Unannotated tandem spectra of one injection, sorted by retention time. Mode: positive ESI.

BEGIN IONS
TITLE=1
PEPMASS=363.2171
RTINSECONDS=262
86.0959 6
116.9857 6
121.0652 13
130.0807 6
135.0833 10
159.0799 9
175.1091 9
187.1123 10
195.0105 7
209.1370 6
223.1099 6
225.1321 10
233.1371 9
239.1879 6
251.1483 7
254.1440 7
262.7464 6
267.1724 7
269.1896 8
279.1660 6
281.1956 10
297.1688 7
309.1880 9
319.1396 7
327.1977 13
328.1944 6
345.2078 9
363.2168 100
END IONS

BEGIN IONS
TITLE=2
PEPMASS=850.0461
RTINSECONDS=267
102.9749 5
155.1150 6
175.9929 6
185.9492 7
217.1356 6
227.9252 6
228.9135 5
235.9791 6
245.1090 5
245.9416 5
259.9667 5
299.9291 14
317.9403 5
319.9337 20
338.9294 5
417.1104 5
445.0446 5
471.9585 5
523.9609 6
543.9697 8
583.9603 9
609.1205 9
647.4437 6
704.6795 7
734.6293 5
808.0042 100
809.0047 17
850.0336 8
END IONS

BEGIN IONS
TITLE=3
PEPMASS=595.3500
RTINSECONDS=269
127.0941 7
166.0860 24
178.0852 6
210.0952 8
211.1190 10
226.9902 6
228.1602 7
271.1347 11
283.1104 6
285.1516 16
338.8030 6
344.1759 11
345.1820 56
346.1774 12
390.0600 8
424.0141 7
432.7896 7
467.2444 6
470.2630 41
471.2820 24
473.2878 7
474.7893 6
485.6941 6
510.1754 6
567.0392 9
571.1453 6
592.3280 9
595.3447 100
END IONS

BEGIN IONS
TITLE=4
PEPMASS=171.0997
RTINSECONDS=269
108.9995 12
128.9823 6
146.9413 15
148.1807 15
150.9715 15
152.8203 6
152.9954 16
155.1079 12
157.0758 42
158.0683 13
171.0984 100
END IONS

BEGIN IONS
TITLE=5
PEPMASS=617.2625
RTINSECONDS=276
191.1176 20
206.0815 24
222.9654 20
225.9284 35
227.9306 20
244.9271 23
245.9403 53
246.9183 21
268.9257 18
285.1266 43
290.9256 25
301.1465 23
305.0044 20
326.1280 22
353.9682 21
388.1476 20
394.1627 23
418.1736 20
451.2034 21
455.9934 28
477.9944 28
479.2025 36
480.2171 100
481.2062 23
528.6728 21
583.2493 20
584.2581 27
617.2692 30
END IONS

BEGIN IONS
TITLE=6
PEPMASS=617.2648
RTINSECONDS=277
153.8219 16
186.9647 23
192.9494 17
206.0961 19
212.0936 18
218.0915 19
231.8508 17
244.1268 18
268.1193 18
272.3358 17
274.9365 25
285.1220 27
287.9501 20
289.9399 19
292.1398 20
304.1504 17
311.9449 19
329.1625 21
334.9339 19
390.1430 17
409.2247 17
459.1191 19
475.9854 28
478.5304 47
480.2104 100
481.2188 23
540.0027 39
582.2465 20
END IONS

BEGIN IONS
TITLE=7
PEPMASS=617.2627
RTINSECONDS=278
118.0739 24
146.0035 24
185.9825 25
222.0068 27
225.9367 25
245.9365 54
250.9130 35
268.0999 24
268.9267 30
274.1108 29
274.9312 23
287.1063 23
290.9236 29
299.1430 34
301.1222 25
327.9657 27
371.9663 28
391.9987 28
393.9737 33
395.9355 26
415.9680 23
453.1544 24
475.9849 45
478.1898 39
479.2131 34
480.2134 83
540.0092 100
582.2538 32
END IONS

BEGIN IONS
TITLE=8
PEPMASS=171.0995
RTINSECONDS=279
86.9534 10
88.0140 14
107.9529 14
110.0273 11
111.0837 13
112.1320 15
114.0561 13
120.9773 6
126.1293 14
128.9859 15
130.9339 8
131.9302 30
132.0628 12
148.0693 19
148.9407 11
149.9391 19
150.0162 11
160.9950 9
168.0841 21
171.1016 100
END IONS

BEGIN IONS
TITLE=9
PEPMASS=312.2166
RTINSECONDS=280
82.0734 10
85.0273 76
108.0904 8
115.0096 7
123.1199 11
130.9985 8
133.1046 13
137.1376 6
139.0366 11
140.0379 8
155.0751 9
155.1098 8
158.9950 10
169.1014 8
184.9761 9
212.9985 8
213.0832 9
220.9894 7
229.0735 9
246.2307 9
253.1489 14
253.1763 8
254.1633 7
279.0095 10
285.1283 13
302.9428 7
306.1502 10
312.2201 100
END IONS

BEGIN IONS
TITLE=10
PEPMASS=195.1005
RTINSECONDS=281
83.9387 23
94.9928 20
98.9861 92
110.9488 9
116.0014 26
120.0782 25
123.0820 30
135.0425 100
135.0901 35
138.0674 27
144.9210 19
151.0804 25
152.9058 20
152.9728 25
165.0525 26
167.9730 24
169.0851 9
177.0300 40
177.0840 39
END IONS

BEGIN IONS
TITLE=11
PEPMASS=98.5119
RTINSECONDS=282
85.0225 12
87.0036 23
96.0090 100
97.0069 15
END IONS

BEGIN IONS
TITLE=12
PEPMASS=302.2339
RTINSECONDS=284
85.0279 30
86.0975 4
97.1031 5
109.1058 6
124.0820 4
126.1591 5
141.1228 6
155.0063 5
171.0418 4
178.9206 5
179.0262 5
201.0577 8
207.0521 6
208.0666 4
212.0255 4
215.0259 5
216.9989 5
219.0353 6
229.1192 4
233.0832 4
235.9794 5
243.1564 9
246.9903 4
250.9721 6
278.1072 4
285.1777 5
292.1315 6
302.2354 100
END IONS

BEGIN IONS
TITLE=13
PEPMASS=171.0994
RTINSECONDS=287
81.0707 10
84.9630 9
84.9844 7
90.9015 3
107.9514 7
111.0805 5
117.0199 8
119.0443 7
125.0972 8
125.9914 4
128.9545 6
128.9852 5
131.9320 5
136.9781 7
143.9961 6
154.9344 7
160.0813 11
163.0049 5
163.9624 9
171.1005 100
END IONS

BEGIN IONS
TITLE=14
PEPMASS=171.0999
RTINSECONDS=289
83.0488 8
84.9596 7
89.9386 7
110.9775 9
128.9471 6
128.9862 5
130.0104 13
134.9378 4
139.0325 7
142.0234 4
146.9941 5
150.0627 8
152.0506 6
153.1270 3
165.9287 2
167.0383 9
171.0985 100
END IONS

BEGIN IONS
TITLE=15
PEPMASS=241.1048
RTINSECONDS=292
84.9615 6
97.9685 7
102.0050 7
103.0757 8
111.9648 7
113.0575 7
113.9560 7
114.9702 8
115.9564 6
128.9867 10
137.0528 10
141.9606 9
147.1155 7
157.0173 7
177.9767 7
178.9851 9
181.0821 11
185.0453 7
185.9908 14
187.2265 7
201.0525 9
201.0690 8
207.0941 8
218.0073 9
224.9298 9
233.1357 8
237.0423 7
241.1048 100
END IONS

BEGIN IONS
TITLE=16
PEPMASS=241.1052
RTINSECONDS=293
74.9826 8
84.9568 5
134.1081 11
141.9557 18
156.1404 12
159.9674 9
160.9582 11
162.0871 9
163.1381 4
180.0686 9
185.9596 9
204.0855 8
222.9312 6
239.1738 4
241.1051 100
END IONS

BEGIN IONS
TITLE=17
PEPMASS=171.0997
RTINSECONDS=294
100.9922 10
113.9865 13
125.0968 12
126.9601 17
131.9272 11
146.9963 11
147.9439 11
149.9965 9
150.0165 26
171.0996 100
END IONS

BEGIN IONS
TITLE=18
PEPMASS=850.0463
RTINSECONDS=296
154.9952 5
155.9845 8
174.0147 5
209.0139 5
225.8933 5
226.9227 5
227.9271 10
245.9382 6
247.0055 5
248.9138 11
357.9594 6
359.9440 5
371.9823 5
415.7460 5
451.9712 7
502.8272 5
515.0667 5
538.9175 5
563.9584 7
598.3364 5
650.2799 5
675.9632 9
676.9766 5
694.4682 8
807.9389 8
808.0045 100
809.0121 14
850.0351 12
END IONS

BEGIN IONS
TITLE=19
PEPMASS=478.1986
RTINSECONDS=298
107.0448 12
112.0761 24
119.0482 11
137.0457 9
169.0659 9
201.0417 12
215.0692 20
239.0352 11
253.1219 9
283.0981 9
297.1194 9
300.1581 21
303.1303 9
318.1563 15
338.1203 10
346.1510 14
348.8720 9
358.1525 16
358.3895 9
360.1290 9
362.1555 16
376.1743 14
390.1795 21
394.7101 9
406.1669 9
425.1555 9
476.1930 9
478.2020 100
END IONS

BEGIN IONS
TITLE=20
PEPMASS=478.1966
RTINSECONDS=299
137.0585 6
160.0729 7
162.1185 7
173.0973 7
212.8992 7
213.0530 7
237.1163 6
238.0931 9
246.9093 6
248.9455 8
253.1988 7
274.9671 6
306.2084 7
315.1340 12
321.1782 7
344.1743 8
346.1482 7
353.9680 8
376.1657 11
390.1781 12
390.9775 9
412.2711 10
418.1693 10
434.1847 7
450.2018 10
451.1967 7
462.1825 7
478.1954 100
END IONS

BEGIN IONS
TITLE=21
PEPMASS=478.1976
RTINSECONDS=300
78.0670 12
157.0191 10
166.0765 23
185.1071 9
195.1006 10
239.1200 19
243.0588 19
251.1810 9
264.2880 16
284.1817 14
287.2426 9
297.0811 9
298.1302 12
306.2070 53
307.2090 10
335.1080 10
342.1117 9
361.1117 9
363.1549 10
372.1617 10
383.9338 11
399.0334 9
414.1457 9
419.1714 9
430.3262 10
461.0403 19
476.3347 10
478.1984 100
END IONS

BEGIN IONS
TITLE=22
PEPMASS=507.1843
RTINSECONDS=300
113.9630 19
136.9210 58
137.9239 15
142.0762 15
151.0734 23
163.0961 19
197.9230 18
219.0922 17
234.9475 26
253.0079 21
273.0354 17
287.1460 16
328.1738 25
363.1838 24
398.8891 20
408.1311 19
423.0735 16
423.1003 19
425.1395 47
427.8972 16
437.2465 19
441.0955 25
443.0940 17
443.1345 100
461.1054 17
461.1379 19
479.0919 16
483.1089 17
END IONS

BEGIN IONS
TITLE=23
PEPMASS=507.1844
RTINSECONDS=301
76.0322 17
113.9659 18
136.9209 51
154.9333 100
158.0147 19
211.9310 28
213.9686 17
231.9775 21
261.1082 17
271.1890 17
297.1307 19
330.1634 18
331.1790 25
343.1400 17
344.1400 34
357.1767 16
423.0880 19
425.0844 17
425.1381 17
443.1482 90
444.1516 18
465.1267 27
484.1006 26
484.1717 20
485.1814 17
486.1893 40
502.1930 30
505.2036 38
END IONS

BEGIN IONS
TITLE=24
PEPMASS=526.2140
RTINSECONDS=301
136.9197 34
148.0744 16
177.9471 25
190.9527 31
195.9589 34
213.9652 30
222.8852 25
238.9459 16
253.1975 17
269.0170 16
279.1275 17
335.2501 16
337.1577 17
345.1768 32
355.2992 16
364.9673 16
367.4095 16
425.1334 20
430.2948 30
431.2985 18
440.9828 16
443.1396 100
461.1507 26
466.1636 20
483.0485 16
484.1672 17
496.0935 16
508.1896 19
END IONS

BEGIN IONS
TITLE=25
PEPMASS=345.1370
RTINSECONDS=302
95.0841 3
109.0667 2
123.1178 2
156.0851 3
165.0715 16
166.0759 25
167.0796 5
177.8949 3
196.0482 2
201.0467 100
202.0497 13
203.0436 35
204.0479 5
205.0581 2
227.1842 3
303.9467 3
343.1925 2
END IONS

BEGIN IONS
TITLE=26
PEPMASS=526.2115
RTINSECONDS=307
112.9265 13
136.9199 41
137.9777 12
150.9738 14
172.9436 16
174.9467 19
179.0875 16
189.1346 12
217.1620 13
273.9788 14
327.1636 25
337.2596 14
344.1468 17
345.1792 24
368.0036 18
395.2286 21
404.1801 15
405.0056 15
430.3071 15
443.1440 100
444.1406 44
471.1823 14
476.0398 18
483.2114 15
485.0993 17
502.1848 20
504.1642 15
507.1624 13
END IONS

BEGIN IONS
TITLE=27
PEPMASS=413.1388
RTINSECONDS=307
111.0780 14
120.0533 12
141.0162 18
142.9394 100
143.9401 12
144.9323 12
147.1286 22
149.0615 17
150.9927 12
160.9471 12
163.1101 15
167.0819 14
193.1392 12
198.1361 12
226.1702 13
253.1988 18
254.2020 15
281.1096 14
341.9561 14
342.9313 12
351.0267 14
352.1622 12
353.1668 13
354.8910 15
356.9905 16
363.2233 16
396.0597 16
410.9463 12
END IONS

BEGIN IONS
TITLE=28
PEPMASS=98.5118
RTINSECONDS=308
87.0039 100
95.5291 14
95.8457 4
96.0089 31
96.4260 4
96.5941 17
END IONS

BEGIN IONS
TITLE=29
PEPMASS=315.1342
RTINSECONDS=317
85.0290 5
96.0413 3
103.0368 3
112.0752 4
130.0486 3
134.0695 3
144.0741 5
146.0978 3
148.0771 6
149.0603 4
169.0493 4
189.0367 5
196.1030 4
212.1144 3
229.0952 4
241.2188 4
251.1232 4
256.1501 4
257.1681 10
263.0150 4
263.1803 4
269.1230 4
271.0555 4
277.1808 5
287.1338 5
298.1482 5
299.1442 8
315.1359 100
END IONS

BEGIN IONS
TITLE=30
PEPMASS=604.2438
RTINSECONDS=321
145.0927 47
169.0795 36
225.1026 72
255.1162 43
279.8113 32
282.0949 30
284.0840 32
292.1169 45
299.1342 72
301.1602 42
303.1344 100
307.1017 33
311.0590 31
349.1454 56
354.2268 38
376.1240 33
412.8550 37
461.1389 33
472.2030 38
496.2242 72
497.2221 31
559.2512 33
563.2483 35
565.3014 32
585.2396 34
590.2202 47
601.2631 53
604.2448 41
END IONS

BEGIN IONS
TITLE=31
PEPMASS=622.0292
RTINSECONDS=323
125.9977 2
145.9383 2
186.9682 2
187.9435 2
208.9649 2
225.9357 3
226.9763 3
232.9191 3
235.1738 2
247.9287 5
267.9318 3
285.9489 2
287.9423 2
289.9417 4
329.9616 2
331.9540 5
333.9423 2
349.9612 3
371.9657 2
395.9668 3
415.9856 2
476.0011 4
477.9882 10
478.9829 2
479.9878 2
540.0057 11
558.0177 7
622.0295 100
END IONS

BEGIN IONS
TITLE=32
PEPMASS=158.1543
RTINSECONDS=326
89.9381 6
98.9854 10
102.0886 9
115.9614 15
141.0915 6
146.9637 10
158.1557 100
END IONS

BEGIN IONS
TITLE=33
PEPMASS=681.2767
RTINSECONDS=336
86.0948 5
129.1041 7
184.1028 4
190.0896 4
211.1188 5
212.0970 5
214.1054 5
225.1005 10
226.1011 5
239.1175 6
241.1358 5
271.1444 9
284.1192 5
285.1232 10
298.1340 5
299.1379 100
300.1448 26
411.1523 9
429.1656 74
430.1718 16
431.1772 5
482.1935 4
484.3775 4
649.2460 7
663.8408 5
663.9429 4
668.3677 4
681.2714 14
END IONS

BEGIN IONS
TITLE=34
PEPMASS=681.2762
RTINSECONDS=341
153.0673 7
204.0545 6
227.1283 6
240.1214 9
241.1261 7
253.0933 5
257.1272 11
286.1429 5
299.1418 100
300.1461 18
310.0966 9
312.8507 5
315.0876 5
323.1367 6
347.1324 5
383.1625 9
415.1800 6
429.1652 46
430.1794 12
502.6635 5
539.0036 5
551.8094 6
619.2930 5
649.2432 8
663.8578 7
671.3652 6
675.3095 8
676.6536 6
END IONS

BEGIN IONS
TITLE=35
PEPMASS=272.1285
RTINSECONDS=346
95.0825 3
111.0823 3
115.0528 16
120.9629 3
130.0836 4
135.0453 38
136.0800 4
137.0828 3
143.0509 8
159.0447 8
164.9479 3
171.0433 20
173.0633 10
180.9929 4
186.0064 4
201.0542 79
202.0582 13
205.0404 4
206.0729 3
211.1354 4
214.1215 4
218.8624 4
232.1686 5
238.9550 4
246.9855 3
259.1351 3
266.0659 3
272.1297 100
END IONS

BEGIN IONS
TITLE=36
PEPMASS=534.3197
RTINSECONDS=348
86.0956 16
95.0524 14
99.0430 12
104.1044 65
125.0022 16
146.9791 13
163.0407 13
184.0744 59
214.0261 13
244.7764 12
258.8776 15
317.0414 17
335.0868 14
349.0699 16
351.2457 16
356.2854 15
383.2465 13
387.1611 14
402.1440 12
439.9841 12
448.9850 18
473.8545 16
475.2440 73
476.2540 21
477.2185 13
518.3311 46
532.2830 18
534.3206 100
END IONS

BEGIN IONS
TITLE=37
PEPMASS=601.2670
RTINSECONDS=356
76.9341 17
125.0536 17
161.1103 21
213.1033 17
215.1735 21
225.1004 17
239.1152 16
261.0103 18
280.9864 16
283.2344 23
285.1144 21
285.1827 19
297.1206 24
299.1431 87
303.1359 26
304.1454 35
313.1139 25
323.1699 18
399.2377 19
449.2148 19
464.1721 100
466.0192 38
479.7212 17
497.0382 22
508.1755 25
543.0974 20
580.8474 17
601.2707 50
END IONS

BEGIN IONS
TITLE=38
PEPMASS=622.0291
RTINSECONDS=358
133.1019 3
210.9185 3
212.9134 4
227.9280 3
228.9118 4
245.9339 4
248.9189 5
267.9397 4
287.9482 3
289.9466 4
291.9338 5
309.9516 5
311.9472 3
331.9554 6
390.8845 4
413.9809 3
454.2249 4
457.9823 5
475.9971 5
477.9853 10
523.2589 4
540.0089 14
558.0099 5
600.2554 5
601.2597 3
619.2690 5
620.4083 4
622.0302 100
END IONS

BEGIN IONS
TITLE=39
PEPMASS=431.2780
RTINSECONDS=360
107.0906 13
135.0785 23
155.0291 13
163.0371 14
188.1539 20
199.1542 15
202.1055 29
203.1297 14
224.9610 13
229.0696 13
231.0821 29
253.1387 14
273.1136 17
275.1375 17
282.9535 15
311.0847 14
313.1396 15
316.1850 14
317.1937 26
321.0415 15
337.2077 14
337.2724 20
339.2802 18
354.2692 15
392.8740 14
418.1498 15
429.1424 17
431.2771 100
END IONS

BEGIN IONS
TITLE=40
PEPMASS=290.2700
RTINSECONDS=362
85.1006 4
88.0805 5
105.0678 11
106.0840 3
108.9993 4
115.9597 4
118.8732 3
130.8873 5
133.9758 8
136.9257 4
149.9681 3
156.0085 5
176.8983 5
203.8979 4
207.0721 5
222.1112 5
233.0329 3
235.9268 6
242.0974 4
242.2473 17
242.8241 4
245.1702 4
248.8076 4
248.9934 4
266.1000 3
273.8788 4
288.2469 4
290.2706 100
END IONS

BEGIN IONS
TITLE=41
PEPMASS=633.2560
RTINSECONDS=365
163.0810 5
172.0769 6
205.1029 6
206.0978 7
210.1262 5
212.0895 5
212.1283 6
226.1044 6
239.1174 5
254.0863 5
255.0199 5
255.1131 20
256.1137 7
271.1062 5
285.1179 11
286.1310 9
287.1385 6
299.1397 88
300.1432 27
301.1168 7
319.1235 7
323.1370 7
327.1376 17
399.1585 5
427.1476 5
429.1626 6
631.2329 6
633.2596 100
END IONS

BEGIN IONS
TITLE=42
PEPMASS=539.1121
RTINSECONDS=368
104.1066 11
124.9999 8
184.0757 29
223.9823 5
239.1814 5
330.1595 8
378.0638 7
381.0884 6
392.0641 5
394.0595 8
406.0587 6
421.0844 12
422.0946 7
423.0767 6
423.1017 5
425.1712 6
450.0891 13
480.0914 8
481.1045 5
498.4983 6
499.0050 6
507.4989 9
509.1032 7
509.9964 6
514.1309 5
518.3196 15
520.3289 7
539.1135 100
END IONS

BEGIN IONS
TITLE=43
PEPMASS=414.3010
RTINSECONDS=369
76.0382 12
77.0465 14
121.1003 21
123.0428 13
133.0986 13
144.0951 12
153.0933 13
161.1361 19
171.0488 12
173.1372 16
177.1337 15
183.0309 12
200.1546 14
229.1943 13
247.1696 12
252.1562 12
255.1815 15
283.1165 13
299.2143 16
315.1469 20
321.2585 21
326.8393 12
328.1283 12
332.9185 14
333.2314 13
339.2715 33
412.1789 19
414.3050 100
END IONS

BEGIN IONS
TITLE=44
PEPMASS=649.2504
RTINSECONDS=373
173.0431 9
186.0956 9
211.1290 11
212.1277 14
225.1024 14
239.1228 17
240.1268 13
244.2633 9
254.1130 13
255.1099 24
271.1458 18
284.1178 11
285.1187 14
286.1290 10
298.1316 10
299.1420 100
300.0941 11
300.1410 28
305.1406 9
326.1240 10
327.1302 10
328.1413 9
411.1598 13
427.1601 13
428.1548 19
432.8310 9
543.1317 10
649.2486 74
END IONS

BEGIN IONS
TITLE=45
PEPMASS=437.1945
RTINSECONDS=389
104.0725 10
113.0621 11
124.9982 9
133.0388 10
155.0070 10
166.9095 10
172.9465 10
180.1154 11
182.1100 10
231.0960 16
236.8721 12
244.8935 16
252.1840 11
263.1679 13
268.0956 10
268.9836 19
276.9087 12
301.1317 13
305.0956 11
323.1421 10
339.2663 10
348.7995 12
357.2704 10
368.3036 15
376.8271 11
380.3100 11
403.9761 11
437.1985 100
END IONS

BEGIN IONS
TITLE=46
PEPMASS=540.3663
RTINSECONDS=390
81.0698 3
86.0666 3
104.1065 17
105.1110 6
125.0003 16
142.9383 4
151.0279 3
184.0723 63
185.0767 3
198.8975 3
217.0329 3
252.0310 3
327.2872 4
328.2919 3
345.2997 3
359.1454 3
367.2836 11
395.4803 3
397.2427 3
442.3383 3
452.8726 3
498.4958 9
507.5029 5
507.9008 3
508.4953 3
516.4977 4
522.3573 7
540.3708 100
END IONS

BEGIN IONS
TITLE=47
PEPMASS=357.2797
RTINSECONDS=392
80.9499 11
85.0302 17
93.0702 10
137.0958 7
149.1375 8
159.1173 11
161.1304 15
165.0926 7
184.1273 9
189.1703 9
193.1266 10
193.1955 9
196.1259 10
196.9993 10
207.0005 7
215.1790 14
217.1954 10
239.1736 7
243.1739 14
244.2152 12
247.1700 15
275.1991 10
301.2497 7
311.0808 7
313.1415 9
339.2422 9
339.2658 16
357.2791 100
END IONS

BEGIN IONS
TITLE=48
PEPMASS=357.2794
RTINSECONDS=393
83.0847 5
95.0837 9
97.1028 11
119.0837 5
123.1175 7
133.1019 12
135.1182 6
147.1145 11
161.1289 8
167.1085 7
186.9434 6
187.1584 6
193.9658 6
195.1729 6
201.1643 11
207.1379 10
215.1792 10
221.1501 6
235.1193 6
247.1727 12
258.2217 7
266.0690 6
275.9948 5
319.0467 6
320.2810 6
339.2845 11
355.2196 6
357.2825 100
END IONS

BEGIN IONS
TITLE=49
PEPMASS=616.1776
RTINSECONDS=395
104.1099 9
140.0037 9
178.0845 9
224.9838 11
227.9356 13
229.9202 10
233.1319 13
240.0982 9
250.1113 9
252.9357 9
257.0890 12
329.9563 10
413.9742 12
438.2063 10
478.0016 9
481.2271 11
483.1129 14
485.1401 13
494.1927 12
497.1438 13
498.1472 47
499.1587 27
538.4344 10
557.1259 17
557.1622 34
558.1660 25
559.1732 21
616.1772 100
END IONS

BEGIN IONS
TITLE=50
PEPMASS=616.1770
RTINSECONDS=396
179.0189 6
224.9799 5
267.9384 7
295.1010 5
312.1746 5
316.8732 4
327.6567 6
348.2046 6
349.9591 8
438.1906 8
478.9664 5
482.8155 5
483.1308 5
497.1278 6
498.1528 32
499.1568 20
500.1660 5
517.1536 7
538.0023 5
539.0565 5
554.2706 5
556.1556 7
557.1690 28
575.0063 5
586.7865 6
599.2552 5
614.1923 10
616.1774 100
END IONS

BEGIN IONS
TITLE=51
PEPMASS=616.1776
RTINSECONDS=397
131.0909 8
141.0918 9
146.9569 9
207.9477 7
210.9196 13
212.9256 7
227.9289 8
229.0437 7
229.9317 9
243.9383 8
247.9365 7
252.9259 8
255.2062 7
255.9670 7
280.9145 7
287.9466 9
393.9995 10
455.0953 7
476.0053 7
483.1283 12
497.1419 20
498.1497 47
518.2083 7
540.0026 13
548.2590 8
557.1655 40
558.1651 12
616.1761 100
END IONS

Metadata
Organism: Homo sapiens
Acquired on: maXis 4G
Preparation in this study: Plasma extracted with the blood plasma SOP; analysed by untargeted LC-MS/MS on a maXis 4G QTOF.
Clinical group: healthy
Material: blood plasma
Study: Nobel twin study blood plasma
Tags: blood, serum, twins, NAFLD, Cirrhosis
